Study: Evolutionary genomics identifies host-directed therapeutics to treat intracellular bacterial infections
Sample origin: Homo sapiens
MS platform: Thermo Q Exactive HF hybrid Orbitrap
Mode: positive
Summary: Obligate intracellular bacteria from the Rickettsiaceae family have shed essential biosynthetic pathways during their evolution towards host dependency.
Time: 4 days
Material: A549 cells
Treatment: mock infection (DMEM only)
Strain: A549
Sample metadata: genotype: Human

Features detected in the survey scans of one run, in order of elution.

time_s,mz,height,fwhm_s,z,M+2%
314,701.559,1.0e6,5,-,-
314,730.534,5.1e5,2,-,-
314,265.121,5.0e5,3,-,-
314,195.157,4.1e5,87,-,-
314,192.138,3.2e5,23,-,-
315,110.020,8.3e5,17,-,-
315,689.559,7.7e5,4,1,-
315,439.301,6.1e5,8,-,-
315,119.068,5.0e5,55,-,-
315,199.181,2.8e5,83,-,-
316,172.956,3.6e5,23,-,-
316,373.245,3.3e5,3,-,-
316,103.809,4.3e5,2,-,-
316,502.292,3.4e5,5,-,-
316,226.216,3.1e5,4,-,-
316,111.092,2.7e5,3,-,-
316,159.969,2.5e5,35,-,-
317,675.543,1.4e6,4,1,-
317,104.116,7.1e5,2,-,-
317,288.192,4.9e5,2,-,-
317,236.113,3.5e5,10,-,-
317,198.176,3.5e5,58,-,-
317,61.542,2.3e5,4,-,-
317,438.298,2.1e6,7,-,-
317,88.112,1.1e6,17,-,-
317,528.392,5.7e5,5,-,-
317,204.098,5.0e5,8,-,-
317,300.191,5.0e5,5,-,-
317,131.118,4.3e5,8,-,-
317,155.118,3.6e5,4,-,-
317,113.964,3.2e5,23,-,-
317,190.089,2.9e5,7,-,-
317,70.065,2.8e5,14,-,-
317,61.541,2.3e5,5,-,-
317,100.112,7.5e5,21,-,-
317,276.126,5.2e5,9,-,-
317,214.081,5.0e5,2,-,-
318,211.133,3.1e5,16,-,-
318,158.154,1.5e6,7,-,-
318,72.081,1.2e6,8,-,-
